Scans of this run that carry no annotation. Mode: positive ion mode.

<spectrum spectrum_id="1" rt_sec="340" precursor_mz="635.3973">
<mz>635.3975 563.3758 564.3805 563.4515 155.1187 415.2750 443.2585 500.1768 353.1935 563.9338 84.0788 310.2229 407.6617 114.0578 448.1605 491.8591 214.1214 279.2327 566.3828 278.7829 365.3889 251.0845 468.0037 536.1898 633.2934 370.6900 520.2930 616.8317</mz>
<intensity>100 34 11 2 2 1 1 1 1 1 1 1 1 1 1 1 1 1 1 1 1 1 1 1 1 1 1 1</intensity>
</spectrum>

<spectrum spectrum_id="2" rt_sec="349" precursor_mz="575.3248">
<mz>271.1816 299.1749 272.1859 319.1829 172.1135 158.0975 206.0997 229.1564 412.2549 300.1805 347.1772 124.1096 392.8357 320.1877 104.0539 301.1873 188.1412 116.0674 527.3106 92.0570 321.1785 90.9805 143.8978 270.1499 341.3855 380.3594 489.7585 132.0817</mz>
<intensity>100 64 27 23 18 18 16 13 13 11 9 8 8 8 8 8 7 7 6 6 6 6 6 5 5 5 5 5</intensity>
</spectrum>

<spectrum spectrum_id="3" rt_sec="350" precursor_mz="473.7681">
<mz>287.1740 116.0697 315.1688 120.0800 288.1785 259.1814 243.1472 263.1365 462.2375 271.1424 410.2463 356.2282 299.1428 184.0778 384.2298 297.1608 316.1743 441.3443 281.1762 325.1496 117.0750 428.2503 269.1667 112.1101 229.1029 382.2471 412.2301 349.1544</mz>
<intensity>100 62 54 37 28 24 20 19 19 17 15 14 14 13 12 11 11 11 10 9 9 9 8 8 8 8 8 7</intensity>
</spectrum>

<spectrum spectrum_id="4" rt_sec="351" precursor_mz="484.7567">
<mz>116.0696 287.1758 446.3002 398.2052 292.8960 319.1567 169.1036 215.1232 369.1566 445.2933 174.0788 380.0490 437.2538 406.2560 267.1679 283.1490 269.1064 330.8923 367.2227 372.8018 293.1214 328.3694 411.2118 97.0752 120.0785 166.1222 339.2618 365.0279</mz>
<intensity>100 55 48 48 44 40 37 34 34 33 33 33 32 31 31 30 30 30 30 30 29 29 29 28 28 28 28 28</intensity>
</spectrum>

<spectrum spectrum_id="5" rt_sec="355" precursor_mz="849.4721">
<mz>480.2471 315.1708 287.1760 481.2518 428.2651 297.1546 456.2485 412.2231 525.3127 288.1844 734.4003 299.1382 110.0730 116.0697 438.2404 480.3100 694.4715 497.3162 436.2226 569.3326 544.3262 288.1353 229.1520 430.2329 271.1436 512.7816 587.3405 570.3331</mz>
<intensity>100 78 53 45 31 27 27 26 25 24 22 21 21 21 19 18 18 18 18 18 17 17 17 16 16 16 16 15</intensity>
</spectrum>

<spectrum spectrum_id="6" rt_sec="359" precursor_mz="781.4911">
<mz>781.4888 201.1222 186.1201 83.0601 709.4688 397.1660 608.8154 404.2973 437.1941 610.9068 169.1363 429.8472 102.0519 530.2409 372.1614 129.1012 257.1278 675.6619 694.8746 249.0633 159.0828 573.7392 628.7087 597.8094 130.0676 219.1130 490.5508 537.1895</mz>
<intensity>100 14 12 11 11 11 10 10 10 10 10 10 9 9 9 9 9 9 9 9 9 9 9 9 8 8 8 8</intensity>
</spectrum>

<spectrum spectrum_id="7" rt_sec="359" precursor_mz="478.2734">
<mz>271.1804 158.0965 124.1111 272.1853 172.1148 319.1814 206.1002 299.1772 159.0995 207.0994 208.0984 91.0540 86.0944 430.2761 125.1157 376.6543 105.0680 449.2557 283.2042 203.1245 300.1804 353.8237 383.2198 187.0955 198.0796 385.9942 145.1071 207.0568</mz>
<intensity>100 53 28 17 13 12 12 8 7 6 5 5 5 5 5 4 4 4 4 4 4 3 3 3 3 3 3 3</intensity>
</spectrum>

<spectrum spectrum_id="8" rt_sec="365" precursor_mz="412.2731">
<mz>357.2792 175.1485 119.0834 149.1350 201.1628 121.1018 95.0843 147.1144 185.1341 358.2815 209.1586 215.1816 136.1241 137.1349 211.1499 187.1491 161.1337 166.0966 247.1665 229.1630 207.1362 177.1660 135.1161 175.1156 182.1358 221.1547 261.1841 189.1640</mz>
<intensity>100 40 39 39 39 38 32 31 29 28 27 26 26 26 24 24 23 23 23 22 21 21 21 20 20 20 20 19</intensity>
</spectrum>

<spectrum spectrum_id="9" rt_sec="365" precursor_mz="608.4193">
<mz>357.2775 447.2391 431.2472 449.2560 358.2823 467.2692 429.2300 450.2611 448.2456 249.1859 195.1338 413.2352 402.2580 261.1862 432.2474 465.2527 163.1478 221.1540 105.0682 129.1045 339.2676 201.1663 135.1170 411.2704 159.1157 275.2018 357.3269 161.1296</mz>
<intensity>100 31 29 26 25 14 13 13 13 12 11 11 11 11 10 10 9 9 8 8 8 7 7 7 7 7 6 6</intensity>
</spectrum>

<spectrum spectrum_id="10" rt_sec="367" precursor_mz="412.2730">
<mz>357.2776 177.1340 358.2715 107.0836 135.1174 215.1773 147.1146 331.2099 410.2453 173.1322 368.8761 355.2647 109.1018 247.1939 119.0910 104.0620 386.8422 152.0589 175.1456 361.3723 160.1178 200.1470 278.0037 338.0439 359.2599 229.2023 81.0701 213.2527</mz>
<intensity>100 57 55 53 52 49 45 43 42 41 41 37 35 34 33 33 33 32 32 32 31 31 31 31 30 30 29 29</intensity>
</spectrum>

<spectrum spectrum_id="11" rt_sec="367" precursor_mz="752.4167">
<mz>129.1021 231.0803 201.1236 244.0934 456.1559 474.1646 86.0960 286.1399 200.1031 248.1056 213.0679 229.1180 284.1616 199.1827 359.1369 159.0896 298.1034 187.1463 457.1398 341.1298 203.0865 243.1436 315.1282 272.1757 173.1279 228.1730 523.3228 376.2513</mz>
<intensity>100 79 78 53 47 43 43 41 40 39 38 36 35 31 29 28 26 24 24 22 22 21 21 20 19 19 19 19</intensity>
</spectrum>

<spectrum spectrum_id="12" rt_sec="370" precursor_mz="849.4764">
<mz>287.1758 480.2508 315.1703 481.2514 271.1430 229.1559 474.1609 129.1026 436.2191 288.1781 299.1395 482.2510 227.1748 428.2526 231.0794 357.2732 359.1375 593.3298 734.4069 735.4202 261.1248 622.3278 116.0683 248.1110 690.3856 342.2076 525.2967 341.1296</mz>
<intensity>100 80 60 45 35 34 28 23 23 22 22 21 21 20 18 17 17 16 16 16 16 16 15 15 15 15 15 15</intensity>
</spectrum>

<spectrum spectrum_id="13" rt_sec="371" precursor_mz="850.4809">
<mz>480.2474 129.1008 315.1696 481.2520 287.1752 243.1488 474.1645 229.1555 621.3243 462.2441 577.2889 525.3036 297.1678 228.1845 311.2182 244.0926 412.2292 357.2786 228.1668 279.1743 271.1429 103.0605 734.3928 428.2511 116.0705 147.1135 231.0794 620.2930</mz>
<intensity>100 51 44 43 38 35 35 32 29 28 26 26 24 24 23 23 23 22 22 22 22 22 21 21 20 20 20 19</intensity>
</spectrum>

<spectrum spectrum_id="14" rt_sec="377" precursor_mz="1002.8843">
<mz>474.1621 231.0817 315.1309 456.1529 587.2475 475.1621 359.1389 244.0913 127.0830 701.3309 588.2522 248.1060 129.1021 159.0945 261.1215 258.1425 457.1399 559.2546 233.0905 120.0787 229.1178 458.1434 1002.8735 136.0732 300.1617 357.1771 392.1505 200.0974</mz>
<intensity>100 40 39 33 28 22 21 19 17 17 17 17 16 16 16 16 15 15 15 15 14 14 14 13 13 13 13 12</intensity>
</spectrum>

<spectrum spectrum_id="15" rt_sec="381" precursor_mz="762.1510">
<mz>201.1241 129.1023 231.0794 229.1144 244.0916 248.1041 474.1642 298.1040 200.1036 312.1557 213.0691 230.0958 157.1357 275.2081 284.1596 86.0940 226.1123 227.1740 228.1733 147.1162 341.1266 286.1407 161.0895 587.2474 171.1146 270.1491 316.1453 457.1375</mz>
<intensity>100 96 64 51 46 45 43 36 35 35 34 34 32 31 29 29 28 27 27 27 26 26 26 26 26 24 23 23</intensity>
</spectrum>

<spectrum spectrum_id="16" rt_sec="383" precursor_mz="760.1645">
<mz>201.1224 86.0959 231.0807 229.1176 129.1010 284.1588 244.0909 228.1753 456.1578 359.1382 159.0938 173.1285 213.0712 200.1027 376.2573 415.2188 315.1297 286.1388 84.0806 156.1009 226.0837 189.0878 130.0647 457.1347 216.1006 272.1728 219.0808 175.0869</mz>
<intensity>100 95 95 88 82 77 71 53 52 49 49 49 48 47 46 44 44 43 43 43 42 41 41 39 38 38 38 38</intensity>
</spectrum>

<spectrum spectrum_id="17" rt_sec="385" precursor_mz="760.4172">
<mz>231.0806 201.1232 316.1484 129.1014 86.0951 244.0965 474.1638 159.0898 229.1176 315.1262 298.1070 147.1132 230.1476 199.1845 457.1440 248.1102 187.1438 227.0679 429.2270 84.0820 243.1442 359.1361 203.0823 213.0689 173.1272 456.1525 84.0432 227.1767</mz>
<intensity>100 96 84 82 80 70 67 67 59 46 45 44 44 43 42 42 42 37 36 36 36 35 34 34 33 33 33 33</intensity>
</spectrum>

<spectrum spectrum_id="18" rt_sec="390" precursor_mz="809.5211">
<mz>809.5240 737.4946 738.5181 129.1004 511.3508 101.0742 120.0818 533.7440 84.0470 471.2307 157.1482 371.2607 115.0857 485.2814 255.1742 186.0984 477.2700 508.2313 158.0992 227.0674 504.0942 159.0898 454.2838 142.9455 224.0251 794.9394 312.2326 564.7795</mz>
<intensity>100 11 8 5 5 4 4 4 4 4 4 4 4 4 4 3 3 3 3 3 3 3 3 3 3 3 3 3</intensity>
</spectrum>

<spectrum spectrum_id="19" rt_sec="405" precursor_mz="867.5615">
<mz>867.5638 195.0693 199.1806 795.5368 169.1207 511.7553 511.0900 84.0802 84.0431 197.1378 407.7260 227.0613 524.3384 189.1673 356.1570 533.4684 557.2597 435.3214 130.0940 216.1305 369.2638 86.0968 131.0750 651.2734 698.1903 705.7062 744.1877 132.0777</mz>
<intensity>100 8 8 7 6 6 6 6 6 6 5 5 5 5 5 5 5 5 5 5 5 5 5 5 5 5 5 5</intensity>
</spectrum>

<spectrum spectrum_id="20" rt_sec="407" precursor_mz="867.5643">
<mz>867.5628 795.5491 155.1309 201.1266 434.4088 316.1965 172.0597 638.2142 440.7004 586.7681 110.0732 159.0928 564.3158 733.0410 583.8152 157.1281 424.2677 600.3242 536.8433 716.9775 104.0497 222.1275 287.1291 741.3641 129.1048 173.0887 243.1329 583.7143</mz>
<intensity>100 7 5 5 4 4 4 4 3 3 3 3 3 3 3 3 3 3 3 3 3 3 3 3 3 3 3 3</intensity>
</spectrum>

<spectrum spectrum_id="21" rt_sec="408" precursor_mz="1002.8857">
<mz>474.1639 231.0804 587.2442 248.1064 359.1382 244.0928 456.1535 315.1286 700.3307 475.1708 286.1383 457.1377 298.1012 701.3361 360.1399 589.2424 284.1615 559.2488 200.1007 1000.6522 229.1161 159.0878 1002.8946 999.6456 446.1745 316.1465 385.2080 766.4586</mz>
<intensity>100 45 40 29 29 25 23 22 22 17 16 16 15 15 14 14 13 13 13 11 11 11 11 11 10 10 10 10</intensity>
</spectrum>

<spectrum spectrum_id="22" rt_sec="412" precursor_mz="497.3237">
<mz>497.3228 332.8952 379.3905 164.9252 323.2312 124.0400 136.1079 361.3984 398.8672 312.8981 172.0416 207.0251 347.2838 362.8927 184.0214 364.3408 415.2466 333.8280 304.1187 377.2136 381.8922 392.1856 392.8630 205.1188 268.9304 294.8679 316.8581 415.1899</mz>
<intensity>100 17 13 12 12 11 11 10 10 10 10 10 10 10 10 10 10 9 9 9 9 9 9 9 9 9 9 9</intensity>
</spectrum>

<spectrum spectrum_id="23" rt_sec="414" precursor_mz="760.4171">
<mz>201.1232 231.0793 129.1008 187.1433 159.0916 474.1629 284.1583 298.1023 244.0921 189.0836 227.0646 456.1592 230.0985 229.1185 199.1803 457.1425 232.0845 286.1398 173.1286 475.1672 248.1080 266.1561 298.1454 304.1661 427.2375 213.0698 315.1262 287.1851</mz>
<intensity>100 95 83 56 48 48 45 44 41 38 31 31 30 30 29 28 27 27 26 26 25 25 25 24 24 23 23 23</intensity>
</spectrum>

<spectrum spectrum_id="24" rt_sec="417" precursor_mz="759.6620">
<mz>129.1008 201.1252 231.0796 456.1526 284.1626 159.0892 86.0957 176.0375 187.1460 199.1846 229.1171 474.1595 248.1068 200.1042 244.0929 358.1734 130.0636 298.1054 302.1641 457.1449 228.1701 275.2088 387.1898 298.1347 266.1444 272.1734 203.0871 315.1283</mz>
<intensity>100 90 81 52 49 45 41 38 38 37 36 36 35 35 32 31 30 28 27 27 26 26 25 25 25 24 24 24</intensity>
</spectrum>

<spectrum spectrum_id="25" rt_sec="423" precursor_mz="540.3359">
<mz>540.3371 302.1442 263.1982 511.3370 504.3188 301.1377 116.0730 260.9060 442.4677 299.1469 419.2707 399.8642 504.8214 191.0365 309.2361 337.8718 350.8567 99.0814 175.9988 324.8915 432.9973 452.8016 197.1125 287.0989 287.1899 464.9765 261.1084 281.1378</mz>
<intensity>100 25 22 16 15 14 13 10 10 10 9 9 9 9 9 9 9 9 9 9 9 9 9 9 9 9 9 9</intensity>
</spectrum>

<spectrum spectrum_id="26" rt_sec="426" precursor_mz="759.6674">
<mz>231.0804 201.1236 244.0931 474.1635 129.1016 199.1780 456.1549 229.1202 183.1136 298.1057 243.1466 315.1280 200.1054 213.0685 86.0965 284.1644 316.1557 187.1486 275.2109 286.1413 228.1722 248.1096 189.0887 483.2884 705.3608 387.2477 340.1688 257.1995</mz>
<intensity>100 66 41 41 40 33 33 30 29 28 26 26 24 24 21 21 21 21 20 20 19 18 18 17 17 15 14 13</intensity>
</spectrum>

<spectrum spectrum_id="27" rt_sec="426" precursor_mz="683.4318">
<mz>683.4343 598.3956 643.9227 121.0714 680.4423 381.2172 676.1227 244.8960 420.8933 528.3253 133.0845 125.0942 679.9385 287.0760 334.7191 405.3337 327.2364 368.8825 410.2434 542.7798 566.1937 596.0374 673.7418 369.1574 166.0969 424.8259 489.7988 549.2693</mz>
<intensity>100 5 5 5 4 4 4 4 4 4 4 4 4 4 4 4 4 4 4 3 3 3 3 3 3 3 3 3</intensity>
</spectrum>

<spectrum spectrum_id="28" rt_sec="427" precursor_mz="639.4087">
<mz>639.4084 301.1336 288.9214 600.5255 358.8413 151.0410 464.8318 637.3474 312.3700 474.5731 477.7832 258.0757 129.1036 505.6940 357.2274 467.8025 573.4019 368.1497 406.7879 553.2999 327.2075 302.8932 485.3083 153.0461 376.0762 132.0705 500.3170 380.3444</mz>
<intensity>100 7 7 6 6 6 6 6 6 5 5 5 5 5 5 5 5 5 5 5 5 5 5 5 5 5 5 5</intensity>
</spectrum>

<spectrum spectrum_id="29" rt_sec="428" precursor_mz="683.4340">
<mz>683.4335 264.1725 423.8180 461.8017 301.1450 272.1513 494.3049 680.4727 116.0703 177.1693 323.9680 215.1817 460.9391 536.7335 207.1168 379.1933 381.2323 535.7391 380.1772 438.5086 455.5432 518.9536 207.0367 337.1015 403.7059 428.2412 148.0022 375.2358</mz>
<intensity>100 7 6 5 5 5 5 5 5 4 4 4 4 4 4 4 4 4 4 4 4 4 4 4 4 4 4 4</intensity>
</spectrum>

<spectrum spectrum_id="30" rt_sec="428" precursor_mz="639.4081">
<mz>639.4064 635.9028 375.2453 357.2353 553.2991 339.2219 606.3898 201.1072 340.2148 114.0898 636.4170 145.1334 600.3908 335.1189 155.0816 445.2239 514.4619 636.9124 265.1524 619.2241 233.0374 637.3947 109.0670 321.2116 371.8585 629.7060 431.2001 631.6381</mz>
<intensity>100 9 5 5 5 5 5 4 4 4 4 4 4 4 3 3 3 3 3 3 3 3 3 3 3 3 3 3</intensity>
</spectrum>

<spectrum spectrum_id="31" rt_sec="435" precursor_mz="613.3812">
<mz>613.3828 584.8840 159.0953 117.0884 89.0735 584.3705 408.2480 168.0366 578.3601 345.2378 346.2631 466.2638 287.1867 390.3612 501.0992 525.7277 95.0857 168.0701 178.7923 123.1185 229.0698 307.2539 562.2405 276.9108 313.2157 248.1073 558.2691 202.0725</mz>
<intensity>100 20 14 10 10 10 9 9 9 9 9 8 8 8 8 8 8 8 8 8 8 8 8 8 8 8 7 7</intensity>
</spectrum>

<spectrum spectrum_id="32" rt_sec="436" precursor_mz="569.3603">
<mz>569.3574 149.0974 533.8446 357.2288 451.8297 301.1792 387.8594 152.0393 504.7014 475.7815 265.2528 303.8000 471.1833 301.1398 390.0236 533.3541 540.3583 136.0593 175.1297 340.2295 541.3721 303.1344 175.0298 200.0992 218.1606 326.8621 119.0715 344.2322</mz>
<intensity>100 14 12 10 9 8 8 8 8 8 7 7 7 7 7 7 7 7 7 7 7 6 6 6 6 6 6 6</intensity>
</spectrum>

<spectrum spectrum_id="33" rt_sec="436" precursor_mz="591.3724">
<mz>591.3683 345.2384 357.2267 301.1411 293.2048 321.2384 359.8659 258.1042 376.2454 555.3600 313.2662 125.0940 309.0966 331.8878 562.4009 457.1867 589.3915 255.2060 589.6957 147.0798 153.0582 245.1104 265.2625 367.1697 447.2649 547.4112 136.0593 293.1689</mz>
<intensity>100 26 26 25 24 19 18 16 14 14 14 13 13 13 13 13 13 13 13 12 12 12 12 12 12 12 12 12</intensity>
</spectrum>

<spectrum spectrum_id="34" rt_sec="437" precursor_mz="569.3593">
<mz>569.3580 419.2451 302.1460 419.2202 533.8449 152.1275 557.8231 291.2192 301.1454 427.3490 538.7296 264.2080 540.8500 267.1245 287.2306 505.9303 234.9350 323.3994 454.3771 91.0431 248.1355 262.9300 312.3239 507.8149 346.2290 352.3145 389.8626 533.3500</mz>
<intensity>100 13 10 10 8 8 8 8 8 8 8 8 8 7 7 7 7 7 7 7 7 7 7 7 7 7 7 7</intensity>
</spectrum>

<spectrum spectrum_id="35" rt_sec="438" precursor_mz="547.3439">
<mz>547.3458 218.9395 355.2228 518.8249 301.1427 545.3262 341.8338 174.0842 124.0356 178.0860 403.8377 527.7947 103.0404 303.1420 308.8660 140.9583 544.2298 412.0003 518.8585 104.1127 454.4703 451.8043 219.0954 299.9075 370.2540 196.0730 250.0903 262.9268</mz>
<intensity>100 19 17 15 14 12 10 10 10 10 10 9 9 9 9 9 9 9 9 8 8 8 8 8 8 8 8 8</intensity>
</spectrum>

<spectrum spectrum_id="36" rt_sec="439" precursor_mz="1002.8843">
<mz>474.1650 587.2500 244.0937 231.0814 315.1305 248.1051 475.1671 298.1032 359.1365 456.1530 341.1320 286.1394 200.1001 457.1402 245.0947 232.0892 476.1683 569.2791 588.2479 597.8547 129.1012 376.2580 227.0684 201.1226 965.5716 700.3380 597.3593 387.1887</mz>
<intensity>100 44 39 34 31 30 28 27 27 25 22 20 19 17 16 14 14 14 13 13 13 13 13 12 12 12 12 12</intensity>
</spectrum>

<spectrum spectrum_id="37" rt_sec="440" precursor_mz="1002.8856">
<mz>474.1644 244.0929 315.1301 231.0818 129.1041 359.1420 456.1503 248.1066 232.0831 587.2516 286.1439 341.1298 457.1410 101.0715 523.3311 357.1743 700.3259 476.1656 227.0630 287.1411 439.1342 475.1655 230.0992 559.3215 965.5831 358.1858 672.3911 248.1448</mz>
<intensity>100 69 54 49 46 35 32 32 31 28 28 27 23 21 21 19 18 17 17 17 17 16 16 16 16 15 15 15</intensity>
</spectrum>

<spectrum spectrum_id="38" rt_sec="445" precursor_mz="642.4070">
<mz>642.4073 639.4014 606.9055 640.4134 365.1346 613.4006 469.3708 541.4370 343.2240 349.9938 344.2229 186.1500 133.1027 321.2391 560.3663 171.0107 231.1235 389.2585 575.3881 333.1639 372.3418 412.8280 530.1907 334.2352 346.1181 533.1381 606.2361 458.1777</mz>
<intensity>100 23 18 15 13 13 13 12 12 11 11 11 11 10 10 10 10 10 10 10 10 10 9 9 9 9 9 9</intensity>
</spectrum>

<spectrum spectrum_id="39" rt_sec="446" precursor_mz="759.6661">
<mz>201.1229 129.1005 231.0788 523.3181 298.1030 342.2065 244.0925 230.1197 229.1200 183.0755 203.0848 248.1077 86.0955 209.0899 298.1418 456.1493 238.1536 147.1136 301.1366 187.1445 457.1443 474.2054 160.0449 230.0896 284.1613 542.2252 216.0965 474.2868</mz>
<intensity>100 99 66 59 59 54 54 49 45 43 40 39 39 36 35 35 35 34 34 33 33 33 32 32 31 30 30 29</intensity>
</spectrum>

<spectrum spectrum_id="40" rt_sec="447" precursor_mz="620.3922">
<mz>620.3877 540.0063 558.0179 477.9871 393.9693 351.9537 591.3846 415.9715 475.9936 455.9875 352.9491 117.0919 371.9729 331.9508 269.9424 245.9358 288.9547 457.4841 559.3076 474.9275 478.0407 85.8884 175.1165 456.9953 292.9212 353.9640 169.1285 296.2556</mz>
<intensity>100 47 30 24 22 22 21 20 16 15 14 12 12 12 12 11 11 11 11 11 11 10 10 10 9 9 9 9</intensity>
</spectrum>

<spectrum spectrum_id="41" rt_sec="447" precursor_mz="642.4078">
<mz>642.4039 613.9013 613.4003 639.4258 640.4048 498.8144 128.0687 343.2475 189.1072 276.1108 278.1826 614.8832 117.0919 335.1006 343.2169 519.5650 195.1443 211.0433 335.8762 159.0905 210.0683 280.2354 329.0544 606.3859 450.8075 295.1855 380.8596 390.8546</mz>
<intensity>100 15 9 9 8 7 7 7 7 7 6 6 6 6 6 6 6 6 6 6 6 6 6 6 5 5 5 5</intensity>
</spectrum>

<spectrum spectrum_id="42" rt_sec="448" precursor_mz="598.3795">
<mz>598.3776 562.3640 327.2278 569.3687 331.1385 255.1504 321.2430 203.0826 186.1256 189.0935 266.1546 587.3036 87.1013 238.1238 562.8609 173.0235 131.0761 301.1399 303.1374 171.9296 562.3970 563.3583 123.0435 312.8898 515.9599 596.2357 102.1122 357.2084</mz>
<intensity>100 17 15 10 9 8 7 7 7 7 7 6 6 6 6 6 6 6 6 5 5 5 5 5 5 5 5 5</intensity>
</spectrum>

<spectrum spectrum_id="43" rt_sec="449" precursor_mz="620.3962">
<mz>620.3894 540.0055 591.3896 558.0229 477.9834 415.9796 352.9404 393.9704 476.0033 373.9665 321.2400 247.9295 455.9888 584.3760 291.9430 541.0039 413.9698 125.9902 349.9528 540.0823 290.0034 610.0226 137.0954 188.0098 104.9562 353.0351 613.0173 618.8481</mz>
<intensity>100 50 18 17 17 15 14 14 11 11 11 10 9 9 9 8 8 7 7 7 7 6 6 6 6 6 6 6</intensity>
</spectrum>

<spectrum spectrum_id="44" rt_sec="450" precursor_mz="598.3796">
<mz>598.3796 129.1012 301.1404 87.0438 569.3720 115.0737 446.1612 595.3818 357.2008 315.1308 339.1772 86.0977 340.1467 589.1020 384.6674 419.2222 157.1233 266.1336 155.0816 117.0905 175.1481 313.2099 327.2216 530.7171 189.1127 321.2391 263.2395 312.1518</mz>
<intensity>100 16 15 13 12 10 9 9 9 8 8 8 8 8 8 8 8 7 7 7 7 7 7 7 7 7 7 7</intensity>
</spectrum>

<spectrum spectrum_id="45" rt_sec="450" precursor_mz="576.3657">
<mz>576.3669 547.3624 301.1434 302.1472 87.0457 528.1190 380.2509 483.2297 240.1385 284.1950 518.9445 525.3541 242.1859 267.1632 347.1655 104.0579 204.9226 304.1709 376.8086 375.1981 377.2255 467.2173 574.2899 157.1205 435.2468 447.2784 130.1378 271.2207</mz>
<intensity>100 19 18 10 9 9 9 9 8 8 8 8 8 8 8 8 8 8 8 7 7 7 7 7 7 7 7 7</intensity>
</spectrum>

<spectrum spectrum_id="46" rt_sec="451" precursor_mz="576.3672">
<mz>576.3658 547.8716 129.1035 304.1677 185.1309 301.1442 86.0953 99.0816 133.0865 333.2386 574.3685 216.1074 540.3448 286.1605 420.3469 533.0146 231.1611 213.1310 268.2043 397.3566 549.3323 171.1390 207.1056 530.7817 573.3589 85.0835 301.2037 362.8820</mz>
<intensity>100 12 11 11 10 10 9 9 8 8 8 8 8 7 7 7 7 7 7 7 7 7 7 7 7 7 7 7</intensity>
</spectrum>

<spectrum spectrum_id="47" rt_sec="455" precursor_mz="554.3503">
<mz>554.3555 525.3387 394.4058 447.2610 372.8907 298.9789 450.9599 389.8550 551.4563 141.0174 162.9908 284.9745 370.2696 330.1989 525.8497 366.2258 399.8251 472.9243 240.9824 298.2404 448.3059 111.0777 159.1203 209.1245 312.1766 187.0109 353.2333 518.8453</mz>
<intensity>100 19 15 14 13 12 12 12 12 11 11 11 11 11 11 11 11 11 10 10 10 10 10 10 10 10 10 10</intensity>
</spectrum>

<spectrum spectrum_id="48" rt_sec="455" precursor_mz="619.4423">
<mz>540.0099 619.4376 393.9742 475.9898 415.9753 333.9483 477.9923 457.9807 351.9654 541.0151 558.0146 478.9818 575.9703 329.9786 332.9456 354.9396 476.9950 158.9603 308.9501 117.0906 175.1009 352.9009 479.0178 331.9822 552.2175 270.9772 290.0340 125.9888</mz>
<intensity>100 76 35 26 26 25 21 18 18 18 18 17 17 16 16 16 15 15 14 13 13 13 13 12 12 12 12 12</intensity>
</spectrum>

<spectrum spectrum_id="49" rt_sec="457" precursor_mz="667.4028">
<mz>667.4054 664.9370 664.4268 664.4589 340.8973 436.8493 164.9279 434.8406 199.0068 384.6714 505.3896 405.9380 661.6491 458.7904 219.1514 309.2296 491.2161 262.9365 631.8781 453.4962 341.2057 355.2499 387.3938 393.2260 525.3224 665.4484 163.0746 175.1351</mz>
<intensity>100 37 30 15 11 11 11 10 10 9 9 9 9 8 8 8 8 8 8 8 8 8 8 7 7 7 7 7</intensity>
</spectrum>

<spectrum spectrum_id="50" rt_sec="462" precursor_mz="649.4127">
<mz>649.4109 335.2545 621.4052 336.2600 325.2645 337.1137 335.1338 526.3340 620.4022 363.1276 365.2141 325.2250 292.8913 622.3938 117.0863 303.1765 324.1468 317.1484 508.0652 629.4014 255.0693 335.1697 337.2054 448.3013 575.5975 533.3030 647.1946 175.1323</mz>
<intensity>100 22 9 7 6 6 5 5 5 5 5 5 4 4 4 4 4 4 4 4 4 4 4 4 4 4 4 4</intensity>
</spectrum>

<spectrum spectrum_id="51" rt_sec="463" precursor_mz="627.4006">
<mz>627.4001 598.8925 598.3983 79.0688 177.0687 506.3283 599.3918 175.1291 240.9081 206.0537 624.0341 624.3889 335.2500 159.0379 343.2264 599.9158 300.8864 461.8230 215.1788 367.1467 245.1508 420.1874 425.1449 243.1039 280.2188 102.0539 291.2112 592.8763</mz>
<intensity>100 7 6 6 6 5 5 5 5 4 4 4 4 4 4 4 4 4 4 4 4 4 4 4 4 4 4 4</intensity>
</spectrum>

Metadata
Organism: Mus musculus
Instrument: maXis
Sample: treatment: HMO in drinking water; time: day of treatment: d1; method: C18 reverse phase, positive ESI LC-MS/MS; material: feces; treatment stage: Treatment
Keywords: Metabolomics
Repository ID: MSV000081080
